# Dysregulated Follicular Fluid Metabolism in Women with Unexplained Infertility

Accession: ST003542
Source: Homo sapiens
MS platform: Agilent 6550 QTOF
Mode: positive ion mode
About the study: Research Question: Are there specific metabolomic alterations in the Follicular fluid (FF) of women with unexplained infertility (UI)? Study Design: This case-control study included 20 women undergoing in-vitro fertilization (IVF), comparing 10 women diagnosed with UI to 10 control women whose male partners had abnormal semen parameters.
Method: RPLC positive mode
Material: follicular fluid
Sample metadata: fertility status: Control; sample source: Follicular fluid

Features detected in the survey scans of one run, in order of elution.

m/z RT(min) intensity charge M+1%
324.288 8.51 6.1e3 - -
476.309 8.51 6.1e3 - -
707.154 8.51 6.1e3 - -
242.246 8.51 5.9e3 - -
454.348 8.51 5.5e3 - -
265.251 8.51 5.1e3 - -
750.233 8.51 5.0e3 - -
385.296 8.51 5.0e3 - -
524.273 8.51 4.9e3 - -
690.256 8.51 4.7e3 - -
368.312 8.51 4.5e3 - -
688.216 8.51 4.4e3 - -
487.321 8.51 4.2e3 - -
690.216 8.51 4.2e3 - -
500.387 8.51 4.1e3 - -
486.369 8.51 4.0e3 - -
355.278 8.51 3.9e3 - -
537.336 8.51 3.2e3 - -
560.410 8.51 3.1e3 - -
538.340 8.51 2.7e3 - -
576.406 8.57 1.0e4 1 35
290.282 8.57 9.6e3 - -
633.223 8.57 8.7e3 1 50
594.259 8.57 6.7e3 - -
681.155 8.57 5.0e3 - -
300.288 8.57 4.7e3 - -
378.355 8.57 4.6e3 - -
299.304 8.57 4.2e3 - -
572.432 8.57 4.1e3 - -
602.274 8.57 4.1e3 - -
607.229 8.57 4.1e3 - -
604.288 8.57 4.0e3 - -
485.344 8.57 3.8e3 - -
510.396 8.57 3.0e3 - -
280.262 8.57 2.7e3 - -
564.300 8.57 2.6e3 - -
348.288 8.57 2.6e3 - -
530.399 8.57 2.3e3 - -
483.245 8.63 9.8e3 1 27
526.293 8.63 8.4e3 - -
526.394 8.63 7.8e3 1 34
576.275 8.63 6.5e3 1 33
997.618 8.63 6.5e3 - -
287.631 8.63 5.6e3 - -
291.645 8.63 5.5e3 - -
551.310 8.63 5.5e3 2 59
452.390 8.63 5.1e3 - -
619.254 8.63 3.9e3 - -
476.271 8.63 3.6e3 - -
987.634 8.63 3.5e3 - -
271.657 8.63 3.5e3 - -
327.298 8.63 3.2e3 - -
473.341 8.63 2.7e3 - -
422.380 8.63 2.3e3 - -
579.284 8.63 2.2e3 - -
798.974 8.68 8.2e3 2 86
546.793 8.68 6.6e3 2 102
564.343 8.68 6.3e3 - -
590.316 8.68 5.6e3 - -
973.619 8.68 5.4e3 - -
531.337 8.68 4.5e3 - -
227.199 8.68 4.4e3 - -
778.985 8.68 4.4e3 2 96
806.959 8.68 3.3e3 2 66
554.421 8.68 3.2e3 - -
436.280 8.68 3.0e3 - -
251.045 8.68 3.0e3 - -
407.333 8.68 2.8e3 - -
556.286 8.68 2.2e3 - -
526.323 8.74 1.0e4 - -
534.792 8.74 9.9e3 - -
620.432 8.74 9.3e3 1 36
570.417 8.74 8.8e3 1 32
766.985 8.74 5.0e3 2 87
794.960 8.74 4.6e3 2 72
519.823 8.74 3.9e3 - -
963.634 8.74 2.6e3 - -
591.257 8.74 2.3e3 - -
664.458 8.80 7.2e3 1 37
782.460 8.80 4.6e3 2 140
288.678 8.80 3.3e3 - -
448.341 8.80 2.9e3 - -
598.448 8.80 2.7e3 - -
289.178 8.80 2.4e3 - -
949.618 8.80 2.3e3 - -
538.305 8.80 1.6e3 - -
438.375 8.80 1.6e3 - -
614.443 8.88 7.5e3 1 35
124.999 8.88 4.9e3 - -
512.411 8.88 4.4e3 - -
297.166 8.88 3.7e3 - -
304.149 8.88 3.7e3 - -
567.258 8.88 2.4e3 - -
642.473 8.88 2.2e3 - -
619.398 8.88 2.1e3 - -
269.225 8.95 1.0e4 1 22
507.322 8.95 9.3e3 2 62
599.436 8.95 5.4e3 - -
708.483 8.95 5.2e3 1 40
770.458 8.95 5.0e3 - -
296.666 8.95 4.5e3 - -
595.254 8.95 4.3e3 - -
296.145 8.95 2.8e3 - -
304.650 8.95 2.6e3 - -
466.406 8.95 2.0e3 - -
574.426 8.95 1.8e3 - -
613.414 8.95 1.8e3 - -
770.960 8.99 1.0e4 2 63
590.421 8.99 4.8e3 1 43
481.308 8.99 3.4e3 - -
895.667 8.99 2.5e3 - -
581.280 8.99 2.3e3 - -
268.648 8.99 1.9e3 - -
487.357 8.99 1.7e3 - -
658.468 9.08 6.4e3 1 41
438.295 9.08 6.3e3 - -
535.799 9.08 5.2e3 - -
754.984 9.08 5.0e3 2 86
783.966 9.08 4.8e3 2 79
556.437 9.08 4.1e3 - -
752.509 9.08 4.0e3 - -
275.632 9.08 2.7e3 - -
516.813 9.08 2.4e3 - -
765.981 9.08 2.1e3 - -
305.151 9.08 2.0e3 - -
171.137 9.08 1.9e3 - -
407.765 9.12 6.9e3 2 61
634.447 9.12 5.2e3 1 44
702.495 9.12 4.7e3 - -
258.108 9.12 4.3e3 - -
755.985 9.12 3.8e3 2 51
600.458 9.12 3.8e3 - -
688.322 9.12 3.4e3 - -
998.650 9.12 2.7e3 - -
829.484 9.12 2.6e3 - -
419.252 9.12 1.8e3 - -
536.299 9.19 8.3e3 2 35
540.341 9.19 7.3e3 - -
678.473 9.19 6.8e3 1 35
768.491 9.19 2.8e3 2 89
334.157 9.19 2.3e3 - -
288.640 9.19 1.9e3 - -
313.271 9.27 1.0e4 1 24
412.318 9.27 6.2e3 - -
335.164 9.27 5.8e3 - -
305.245 9.27 5.7e3 - -
282.220 9.27 5.1e3 - -
603.288 9.27 4.4e3 - -
319.192 9.27 4.3e3 - -
394.214 9.27 4.1e3 - -
788.987 9.27 3.7e3 2 90
746.520 9.27 3.3e3 - -
644.488 9.27 2.9e3 - -
805.483 9.27 2.1e3 - -
287.233 9.27 2.1e3 - -
539.345 9.27 1.8e3 - -
281.293 9.27 1.6e3 - -
280.653 9.30 9.7e3 2 28
282.277 9.30 9.1e3 1 25
560.307 9.30 8.6e3 1 36
381.311 9.30 8.3e3 1 33
353.263 9.30 8.1e3 - -
570.259 9.30 7.9e3 - -
485.261 9.30 7.9e3 1 29
576.275 9.30 7.1e3 1 29
722.498 9.30 6.6e3 1 41
232.074 9.30 6.5e3 - -
580.288 9.30 6.3e3 1 43
352.318 9.30 5.4e3 - -
570.451 9.30 5.1e3 - -
492.342 9.30 4.4e3 1 41
344.263 9.30 3.8e3 - -
592.334 9.30 3.7e3 1 41
349.271 9.30 3.4e3 - -
377.234 9.30 3.2e3 - -
572.257 9.30 3.1e3 - -
643.182 9.30 3.0e3 - -
353.318 9.30 2.7e3 - -
506.451 9.30 2.6e3 - -
444.378 9.30 2.6e3 - -
205.085 9.30 2.3e3 - -
688.514 9.30 2.3e3 - -
311.232 9.30 2.2e3 - -
840.559 9.30 2.1e3 - -
376.317 9.30 2.0e3 - -
645.181 9.30 1.9e3 - -
413.335 9.36 9.7e3 - -
379.280 9.36 9.3e3 - -
611.239 9.36 9.1e3 1 43
265.251 9.36 6.9e3 - -
339.286 9.36 6.5e3 - -
766.524 9.36 6.2e3 1 38
441.368 9.36 5.9e3 - -
464.310 9.36 5.4e3 1 44
504.434 9.36 5.0e3 - -
395.294 9.36 4.8e3 1 40
679.157 9.36 4.7e3 - -
250.085 9.36 4.6e3 - -
681.154 9.36 4.5e3 - -
395.328 9.36 4.5e3 1 39
414.350 9.36 4.3e3 - -
357.294 9.36 4.3e3 - -
284.328 9.36 4.2e3 - -
702.233 9.36 4.1e3 - -
528.420 9.36 4.1e3 - -
614.476 9.36 4.1e3 - -
432.235 9.36 4.0e3 - -
402.344 9.36 4.0e3 - -
249.183 9.36 4.0e3 - -
428.255 9.36 3.9e3 - -
329.245 9.36 3.6e3 - -
442.368 9.36 3.6e3 - -
384.191 9.36 3.5e3 - -
704.230 9.36 3.5e3 - -
407.267 9.36 3.2e3 - -
398.238 9.36 3.2e3 - -
247.241 9.36 3.2e3 - -
596.272 9.36 3.1e3 - -
408.771 9.36 3.1e3 - -
602.290 9.36 3.1e3 - -
353.235 9.36 3.0e3 - -
240.267 9.36 3.0e3 - -
287.145 9.36 3.0e3 - -
238.251 9.36 2.8e3 - -
288.266 9.36 2.8e3 - -
294.158 9.36 2.6e3 - -
395.221 9.36 2.5e3 - -
411.281 9.36 2.5e3 - -
363.283 9.36 2.4e3 - -
596.365 9.36 2.4e3 - -
313.213 9.36 2.3e3 - -
541.827 9.36 2.3e3 - -
312.158 9.36 2.3e3 - -
461.266 9.36 2.3e3 - -
299.235 9.36 2.2e3 - -
271.204 9.36 2.2e3 - -
251.045 9.36 2.1e3 - -
307.261 9.36 2.1e3 - -
323.254 9.36 2.1e3 - -
698.353 9.36 2.1e3 - -
368.278 9.36 2.0e3 - -
457.350 9.36 2.0e3 - -
429.257 9.36 2.0e3 - -
455.309 9.36 1.9e3 - -
387.180 9.36 1.9e3 - -
552.419 9.36 1.8e3 - -
355.279 9.36 1.8e3 - -
321.238 9.36 1.8e3 - -
123.080 9.36 1.7e3 - -
384.331 9.36 1.7e3 - -
273.219 9.36 1.5e3 - -
494.355 9.41 7.5e3 1 36
331.224 9.41 6.9e3 1 26
341.302 9.41 6.7e3 1 33
423.355 9.41 6.2e3 - -
465.354 9.41 5.7e3 1 45
407.311 9.41 5.1e3 1 39
463.337 9.41 4.9e3 - -
419.291 9.41 4.6e3 - -
379.248 9.41 4.3e3 - -
452.374 9.41 4.3e3 - -
396.229 9.41 4.3e3 - -
429.296 9.41 4.2e3 - -
429.331 9.41 4.2e3 - -
358.365 9.41 4.0e3 - -
594.348 9.41 3.9e3 1 42
354.333 9.41 3.7e3 - -
810.550 9.41 3.6e3 - -
445.327 9.41 3.5e3 - -
789.994 9.41 3.4e3 - -
461.321 9.41 3.4e3 - -
554.432 9.41 3.2e3 - -
485.319 9.41 3.1e3 - -
542.834 9.41 3.0e3 - -
598.454 9.41 3.0e3 - -
283.261 9.41 2.8e3 - -
431.312 9.41 2.8e3 - -
375.286 9.41 2.6e3 - -
337.179 9.41 2.5e3 - -
658.500 9.41 2.4e3 - -
705.174 9.41 2.3e3 - -
547.155 9.41 2.1e3 - -
109.064 9.41 1.7e3 - -
314.230 9.41 1.5e3 - -
351.284 9.41 1.5e3 - -
409.342 9.46 1.0e4 1 26
281.661 9.46 6.0e3 - -
487.335 9.46 5.8e3 - -
598.288 9.46 4.4e3 - -
791.003 9.46 3.1e3 2 90
540.441 9.46 3.0e3 - -
411.322 9.46 2.1e3 - -
642.475 9.46 2.0e3 - -
600.287 9.46 1.9e3 - -
311.185 9.46 1.8e3 - -
418.334 9.46 1.5e3 - -
270.313 9.55 9.9e3 1 22
608.318 9.55 4.2e3 - -
535.349 9.55 3.3e3 - -
671.211 9.55 2.7e3 - -
564.378 9.55 2.5e3 - -
550.823 9.55 1.5e3 - -
582.310 9.55 1.4e3 - -
734.258 9.55 1.3e3 - -
805.019 9.61 4.3e3 2 97
318.313 9.61 3.2e3 - -
854.576 9.61 2.2e3 - -
332.328 9.67 9.3e3 1 28
466.326 9.67 4.4e3 1 38
598.381 9.67 2.9e3 - -
333.277 9.67 2.5e3 - -
534.386 9.74 5.4e3 - -
381.298 9.74 4.5e3 - -
616.257 9.74 3.3e3 - -
575.387 9.74 2.2e3 - -
403.317 9.74 2.0e3 - -
673.212 9.74 2.0e3 1 65
498.410 9.74 2.0e3 - -
898.600 9.74 1.7e3 - -
628.493 9.74 1.4e3 - -
604.306 9.85 8.8e3 1 31
707.187 9.85 7.1e3 1 30
467.371 9.85 6.7e3 - -
533.376 9.85 5.4e3 - -
730.263 9.85 4.9e3 - -
732.261 9.85 4.1e3 1 36
513.353 9.85 4.1e3 - -
405.333 9.85 3.6e3 - -
454.385 9.85 3.1e3 - -
372.293 9.85 2.9e3 - -
474.360 9.85 2.5e3 - -
672.217 9.85 2.1e3 - -
375.322 9.85 2.1e3 - -
711.184 9.85 2.0e3 - -
430.334 9.85 1.6e3 - -
363.321 9.85 1.5e3 - -
332.290 9.85 1.4e3 - -
293.281 9.85 1.3e3 - -
493.386 9.90 1.0e4 1 34
423.377 9.90 7.5e3 - -
336.323 9.90 7.2e3 1 28
489.351 9.90 6.7e3 1 36
463.372 9.90 5.8e3 - -
557.375 9.90 3.6e3 1 53
532.368 9.90 3.5e3 - -
325.309 9.90 3.3e3 - -
377.337 9.90 3.3e3 - -
268.298 9.90 3.2e3 - -
359.292 9.90 3.1e3 - -
319.297 9.90 2.3e3 - -
319.260 9.90 2.3e3 - -
376.319 9.90 2.0e3 - -
600.397 9.90 1.9e3 - -
477.352 9.90 1.8e3 - -
224.171 9.90 1.4e3 - -
437.349 9.97 9.4e3 1 28
714.383 9.97 8.8e3 1 41
515.366 9.97 7.1e3 1 34
559.391 9.97 5.8e3 1 51
512.423 9.97 5.6e3 - -
121.028 9.97 5.2e3 - -
582.466 9.97 4.7e3 1 50
113.132 9.97 3.6e3 - -
577.399 9.97 3.4e3 - -
324.323 9.97 3.2e3 - -
486.445 9.97 3.0e3 - -
691.307 9.97 2.9e3 - -
576.397 9.97 2.8e3 - -
500.426 9.97 2.3e3 - -
291.230 9.97 2.1e3 - -
405.297 9.97 1.6e3 - -
462.358 9.97 1.5e3 - -
469.327 10.02 6.8e3 - -
696.356 10.02 4.3e3 - -
675.255 10.02 4.1e3 - -
459.342 10.02 2.7e3 - -
395.347 10.02 2.4e3 - -
446.369 10.02 2.2e3 - -
321.276 10.02 1.3e3 - -
471.342 10.09 6.2e3 1 35
621.304 10.09 5.7e3 - -
389.373 10.09 3.3e3 - -
381.370 10.09 3.3e3 - -
526.443 10.09 3.3e3 - -
365.316 10.09 3.2e3 - -
474.445 10.09 2.8e3 - -
347.291 10.09 2.5e3 - -
484.387 10.09 2.1e3 - -
475.374 10.17 1.0e4 1 35
431.348 10.17 7.5e3 1 32
406.372 10.17 6.8e3 - -
207.173 10.17 6.8e3 - -
473.357 10.17 6.7e3 - -
189.162 10.17 5.5e3 - -
494.412 10.17 5.0e3 - -
303.302 10.17 4.5e3 - -
326.375 10.17 4.4e3 - -
456.400 10.17 3.6e3 - -
572.484 10.17 3.5e3 - -
225.183 10.17 3.1e3 - -
